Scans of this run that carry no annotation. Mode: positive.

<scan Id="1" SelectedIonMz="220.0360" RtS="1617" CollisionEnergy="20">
<mz_array>49.908 56.944 56.964 57.943 114.958 114.979 117.949 118.942 127.887 142.978</mz_array>
<intensity_array>0.06 1.00 0.23 0.28 0.35 0.27 0.21 0.63 0.22 0.46</intensity_array>
</scan>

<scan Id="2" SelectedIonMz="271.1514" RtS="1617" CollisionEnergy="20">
<mz_array>55.935 102.945 137.934 215.003</mz_array>
<intensity_array>1.00 0.70 0.45 0.45</intensity_array>
</scan>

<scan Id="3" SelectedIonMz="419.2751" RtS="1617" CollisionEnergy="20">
<mz_array>230.849 233.941 250.064 269.148 297.822 329.957 419.272</mz_array>
<intensity_array>0.17 0.28 0.09 0.09 0.09 0.27 1.00</intensity_array>
</scan>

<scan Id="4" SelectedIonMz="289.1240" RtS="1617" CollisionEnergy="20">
<mz_array>43.017 55.934 59.051 121.063 174.033 187.791 240.723 241.971 270.974 289.123</mz_array>
<intensity_array>0.50 0.27 1.00 0.83 0.71 0.17 0.17 0.85 0.58 1.00</intensity_array>
</scan>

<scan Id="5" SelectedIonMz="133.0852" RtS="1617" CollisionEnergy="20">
<mz_array>68.310 78.996 85.654</mz_array>
<intensity_array>0.28 1.00 0.28</intensity_array>
</scan>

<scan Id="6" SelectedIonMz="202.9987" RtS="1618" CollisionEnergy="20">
<mz_array>70.958 72.935 99.081 200.545</mz_array>
<intensity_array>1.00 0.78 0.18 0.18</intensity_array>
</scan>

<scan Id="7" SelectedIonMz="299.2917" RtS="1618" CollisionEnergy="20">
<mz_array>43.054 45.032 61.963 166.931 217.004</mz_array>
<intensity_array>0.90 1.00 0.16 0.31 0.50</intensity_array>
</scan>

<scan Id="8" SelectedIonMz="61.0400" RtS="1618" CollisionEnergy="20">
<mz_array>43.291 43.984</mz_array>
<intensity_array>0.24 1.00</intensity_array>
</scan>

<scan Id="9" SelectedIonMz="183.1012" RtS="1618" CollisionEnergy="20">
<mz_array>45.039 87.914 112.010 148.044</mz_array>
<intensity_array>1.00 0.16 0.16 0.16</intensity_array>
</scan>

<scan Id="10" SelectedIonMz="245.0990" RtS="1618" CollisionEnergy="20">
<mz_array>43.054 57.070 71.084 90.901 187.079 245.097</mz_array>
<intensity_array>1.00 0.50 0.34 0.72 0.46 0.28</intensity_array>
</scan>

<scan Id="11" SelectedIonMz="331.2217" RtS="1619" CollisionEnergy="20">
<mz_array>130.978 165.974 168.926 183.917 227.975 239.236 241.957 252.052 254.952 331.223</mz_array>
<intensity_array>0.21 0.21 0.33 0.21 0.21 0.27 0.30 0.24 0.25 1.00</intensity_array>
</scan>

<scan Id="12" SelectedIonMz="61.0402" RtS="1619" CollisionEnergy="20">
<mz_array>40.231 52.463</mz_array>
<intensity_array>1.00 1.00</intensity_array>
</scan>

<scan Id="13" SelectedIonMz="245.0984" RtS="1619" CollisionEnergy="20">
<mz_array>57.937 58.065 61.041 109.964 145.031</mz_array>
<intensity_array>0.86 0.59 1.00 0.18 0.80</intensity_array>
</scan>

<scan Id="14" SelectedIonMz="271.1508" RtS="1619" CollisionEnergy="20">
<mz_array>95.130 100.074 184.911 214.943 240.065</mz_array>
<intensity_array>0.22 1.00 0.46 0.73 0.22</intensity_array>
</scan>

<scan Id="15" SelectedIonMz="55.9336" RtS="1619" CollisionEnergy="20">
<mz_array>45.279 53.001 55.934</mz_array>
<intensity_array>0.07 0.07 1.00</intensity_array>
</scan>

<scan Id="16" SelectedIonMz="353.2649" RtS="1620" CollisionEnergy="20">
<mz_array>56.967 56.977 181.057 185.988 309.151</mz_array>
<intensity_array>0.76 0.38 0.51 1.00 0.43</intensity_array>
</scan>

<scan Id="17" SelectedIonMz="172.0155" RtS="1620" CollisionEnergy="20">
<mz_array>51.940 59.972 66.407 87.384 94.527 110.065</mz_array>
<intensity_array>1.00 0.25 0.25 0.25 0.25 0.56</intensity_array>
</scan>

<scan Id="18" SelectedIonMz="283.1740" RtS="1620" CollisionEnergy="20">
<mz_array>41.039 45.034 55.054 85.101 113.095 121.099 132.104 135.115 167.963 191.965</mz_array>
<intensity_array>0.94 0.96 1.00 0.63 0.94 0.86 0.86 0.75 0.61 0.69</intensity_array>
</scan>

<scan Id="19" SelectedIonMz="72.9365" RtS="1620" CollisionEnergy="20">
<mz_array>55.680 55.933</mz_array>
<intensity_array>0.20 1.00</intensity_array>
</scan>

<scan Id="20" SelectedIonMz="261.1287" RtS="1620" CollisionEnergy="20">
<mz_array>109.941 141.933 149.011 261.128</mz_array>
<intensity_array>0.13 0.88 0.71 1.00</intensity_array>
</scan>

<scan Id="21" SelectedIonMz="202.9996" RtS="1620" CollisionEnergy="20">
<mz_array>56.942 84.961 121.064</mz_array>
<intensity_array>0.92 0.96 1.00</intensity_array>
</scan>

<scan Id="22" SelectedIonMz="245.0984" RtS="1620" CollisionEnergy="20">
<mz_array>57.070 71.085 243.114</mz_array>
<intensity_array>1.00 0.93 0.20</intensity_array>
</scan>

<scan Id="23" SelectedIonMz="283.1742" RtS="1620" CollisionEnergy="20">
<mz_array>41.038 43.055 45.033 55.054 57.069 69.069 71.085 73.030 83.086 120.954</mz_array>
<intensity_array>0.44 0.35 0.63 0.48 0.32 0.62 0.46 0.48 1.00 0.35</intensity_array>
</scan>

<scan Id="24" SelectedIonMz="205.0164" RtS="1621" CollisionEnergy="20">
<mz_array>55.935</mz_array>
<intensity_array>1.00</intensity_array>
</scan>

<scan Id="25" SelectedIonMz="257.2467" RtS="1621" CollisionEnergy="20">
<mz_array>45.032 55.934 56.964 136.957</mz_array>
<intensity_array>1.00 0.67 0.38 0.83</intensity_array>
</scan>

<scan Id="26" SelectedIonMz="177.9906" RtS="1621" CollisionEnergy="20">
<mz_array>56.968 73.029 84.958</mz_array>
<intensity_array>0.71 1.00 0.76</intensity_array>
</scan>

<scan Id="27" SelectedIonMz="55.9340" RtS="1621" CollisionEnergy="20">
<mz_array>51.495 55.935</mz_array>
<intensity_array>0.23 1.00</intensity_array>
</scan>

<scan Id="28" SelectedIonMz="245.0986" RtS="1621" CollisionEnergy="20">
<mz_array>56.963 167.614 177.956 208.447</mz_array>
<intensity_array>1.00 0.18 0.78 0.18</intensity_array>
</scan>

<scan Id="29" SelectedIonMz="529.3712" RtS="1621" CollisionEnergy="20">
<mz_array>45.034 273.861 359.215 439.797</mz_array>
<intensity_array>1.00 0.44 0.44 0.20</intensity_array>
</scan>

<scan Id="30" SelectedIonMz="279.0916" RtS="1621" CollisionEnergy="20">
<mz_array>56.942 68.057 72.936 100.931 100.967 136.950 158.975 162.966 176.980 201.049</mz_array>
<intensity_array>1.00 0.32 0.30 0.31 0.39 0.43 0.59 0.35 0.38 0.35</intensity_array>
</scan>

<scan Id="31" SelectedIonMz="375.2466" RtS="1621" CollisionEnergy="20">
<mz_array>71.034 124.939 170.968 211.975 249.950 278.989 318.883 358.860 375.249</mz_array>
<intensity_array>0.02 0.05 0.09 0.10 0.07 0.10 0.14 0.09 1.00</intensity_array>
</scan>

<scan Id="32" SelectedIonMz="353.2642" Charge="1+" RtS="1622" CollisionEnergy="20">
<mz_array>40.048 45.033 73.029 210.930 257.205 270.710 271.238 292.909 336.014</mz_array>
<intensity_array>0.22 0.78 0.61 0.63 1.00 0.22 0.93 0.46 0.22</intensity_array>
</scan>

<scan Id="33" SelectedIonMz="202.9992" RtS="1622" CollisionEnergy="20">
<mz_array>55.934 76.994 119.089 148.060 149.127 185.079</mz_array>
<intensity_array>0.66 0.18 0.18 1.00 0.30 0.18</intensity_array>
</scan>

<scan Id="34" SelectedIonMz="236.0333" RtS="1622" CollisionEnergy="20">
<mz_array>42.051 60.986 72.937 72.949 106.998 149.015 159.973 177.992 232.839</mz_array>
<intensity_array>1.00 0.43 0.95 0.24 0.48 0.70 0.70 0.36 0.14</intensity_array>
</scan>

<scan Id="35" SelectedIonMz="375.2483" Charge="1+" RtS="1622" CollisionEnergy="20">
<mz_array>40.969 99.044 245.071 287.282 293.862 375.249</mz_array>
<intensity_array>0.02 0.16 0.08 0.02 0.10 1.00</intensity_array>
</scan>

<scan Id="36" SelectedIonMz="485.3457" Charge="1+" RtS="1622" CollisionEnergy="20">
<mz_array>89.058 147.124 335.897 350.907 356.342 359.203 363.856 405.845 478.719</mz_array>
<intensity_array>0.93 0.20 0.74 0.72 0.20 0.74 1.00 0.80 0.20</intensity_array>
</scan>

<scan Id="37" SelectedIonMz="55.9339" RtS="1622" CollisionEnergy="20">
<mz_array>55.932</mz_array>
<intensity_array>1.00</intensity_array>
</scan>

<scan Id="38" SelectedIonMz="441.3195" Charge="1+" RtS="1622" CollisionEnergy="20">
<mz_array>45.032 71.088 89.059 165.089 211.919 220.043 237.009 303.102</mz_array>
<intensity_array>0.72 0.48 1.00 0.55 0.23 0.33 0.07 0.07</intensity_array>
</scan>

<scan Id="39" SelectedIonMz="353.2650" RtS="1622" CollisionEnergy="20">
<mz_array>121.062 169.066 198.139 227.124 294.894 298.012 318.936 353.269</mz_array>
<intensity_array>1.00 0.17 0.17 0.79 0.25 0.17 0.94 0.57</intensity_array>
</scan>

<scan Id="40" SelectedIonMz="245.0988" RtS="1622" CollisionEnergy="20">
<mz_array>41.039 57.069 173.791</mz_array>
<intensity_array>1.00 0.80 0.13</intensity_array>
</scan>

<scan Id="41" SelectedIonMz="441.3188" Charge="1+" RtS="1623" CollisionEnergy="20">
<mz_array>45.035 71.084 71.096 178.113 209.119 247.206 274.913 291.227 293.234 315.164</mz_array>
<intensity_array>0.73 0.89 0.63 0.59 0.65 0.97 0.63 0.78 0.75 1.00</intensity_array>
</scan>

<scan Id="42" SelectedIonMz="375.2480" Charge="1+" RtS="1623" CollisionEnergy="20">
<mz_array>55.934 127.037 127.936 214.935 375.246</mz_array>
<intensity_array>0.21 0.30 0.05 0.08 1.00</intensity_array>
</scan>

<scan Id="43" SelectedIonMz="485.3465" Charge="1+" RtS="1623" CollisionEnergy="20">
<mz_array>45.034 61.039 71.087 147.079 210.122 260.825 315.183 316.183 336.923 392.835</mz_array>
<intensity_array>1.00 0.82 0.39 0.81 0.66 0.56 0.44 0.77 0.58 0.61</intensity_array>
</scan>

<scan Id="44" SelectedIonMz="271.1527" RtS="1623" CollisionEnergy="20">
<mz_array>43.053 70.063 148.989 165.905 194.988 210.937 238.928 254.247</mz_array>
<intensity_array>0.96 0.16 0.58 0.98 0.65 0.71 0.67 1.00</intensity_array>
</scan>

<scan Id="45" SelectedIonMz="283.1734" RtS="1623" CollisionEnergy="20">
<mz_array>43.054 44.013 55.054 57.076 57.702 71.086 73.028 137.421 140.112 165.901</mz_array>
<intensity_array>1.00 0.71 0.43 0.39 0.11 0.44 0.63 0.59 0.42 0.61</intensity_array>
</scan>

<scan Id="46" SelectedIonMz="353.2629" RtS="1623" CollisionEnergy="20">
<mz_array>57.069 71.086 173.015 173.867 174.906 174.968 182.055 197.088 217.015 292.185</mz_array>
<intensity_array>0.72 0.97 1.00 0.25 0.64 0.61 0.13 0.13 0.80 0.13</intensity_array>
</scan>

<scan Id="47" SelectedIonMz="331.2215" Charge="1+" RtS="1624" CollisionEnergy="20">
<mz_array>57.071 71.085 90.946 109.099 133.900 150.134 163.977 165.992 210.972 331.219</mz_array>
<intensity_array>0.52 0.66 0.42 0.44 0.53 0.51 0.40 0.47 1.00 0.88</intensity_array>
</scan>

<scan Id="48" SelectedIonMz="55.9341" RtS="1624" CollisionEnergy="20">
<mz_array>55.933</mz_array>
<intensity_array>1.00</intensity_array>
</scan>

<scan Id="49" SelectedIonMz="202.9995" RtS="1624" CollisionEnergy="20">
<mz_array>56.942 70.959 82.067 153.437</mz_array>
<intensity_array>0.84 1.00 0.89 0.24</intensity_array>
</scan>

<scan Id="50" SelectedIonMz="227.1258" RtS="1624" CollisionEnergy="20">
<mz_array>45.033 181.906 195.094</mz_array>
<intensity_array>1.00 0.10 0.10</intensity_array>
</scan>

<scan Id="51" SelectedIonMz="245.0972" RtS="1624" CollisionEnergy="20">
<mz_array>41.040 102.925 150.930</mz_array>
<intensity_array>0.68 0.45 1.00</intensity_array>
</scan>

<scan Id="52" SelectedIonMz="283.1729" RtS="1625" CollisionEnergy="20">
<mz_array>41.038 45.033 45.788 58.074 69.073 75.020 78.234 79.054 157.964 263.074</mz_array>
<intensity_array>0.27 1.00 0.25 0.26 0.47 0.07 0.07 0.10 0.28 0.26</intensity_array>
</scan>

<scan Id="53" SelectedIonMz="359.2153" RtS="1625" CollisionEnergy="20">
<mz_array>57.069 175.985 206.895 224.992 285.284 359.214</mz_array>
<intensity_array>1.00 0.90 0.71 0.20 0.75 0.96</intensity_array>
</scan>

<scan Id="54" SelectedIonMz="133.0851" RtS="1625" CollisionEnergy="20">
<mz_array>61.777 67.302 92.321</mz_array>
<intensity_array>1.00 1.00 1.00</intensity_array>
</scan>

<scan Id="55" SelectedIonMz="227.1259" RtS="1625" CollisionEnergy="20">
<mz_array>57.052 82.818 134.269 197.295 203.346 219.102</mz_array>
<intensity_array>1.00 0.13 0.14 0.13 0.13 0.30</intensity_array>
</scan>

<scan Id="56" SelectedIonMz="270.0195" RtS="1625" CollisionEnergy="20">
<mz_array>42.009 43.054 45.035 55.052 55.937 140.965 152.904 168.929 178.921 242.247</mz_array>
<intensity_array>0.31 1.00 0.55 0.36 0.43 0.36 0.25 0.19 0.37 0.32</intensity_array>
</scan>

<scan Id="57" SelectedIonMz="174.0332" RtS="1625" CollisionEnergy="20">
<mz_array>51.021 57.429 67.054 166.201</mz_array>
<intensity_array>1.00 0.18 0.18 0.18</intensity_array>
</scan>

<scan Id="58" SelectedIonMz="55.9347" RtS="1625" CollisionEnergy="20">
<mz_array>55.940</mz_array>
<intensity_array>1.00</intensity_array>
</scan>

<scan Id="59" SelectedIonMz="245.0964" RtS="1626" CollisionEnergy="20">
<mz_array>57.075 71.085 128.105 205.927 234.960</mz_array>
<intensity_array>0.45 1.00 0.10 0.27 0.39</intensity_array>
</scan>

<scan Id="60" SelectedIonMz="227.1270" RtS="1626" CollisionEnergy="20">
<mz_array>46.065 53.039 156.059</mz_array>
<intensity_array>0.79 0.98 1.00</intensity_array>
</scan>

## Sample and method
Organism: Homo sapiens
Mass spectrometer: Bruker TIMS tof MS
Sample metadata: extract: FASP residue (concentrate); material: urine; chromatography: Reversed phase; Bruker Intensity Solo 1.8 C18-2 (2.1 × 100 mm 1.8 μm 90 Å)
Dataset: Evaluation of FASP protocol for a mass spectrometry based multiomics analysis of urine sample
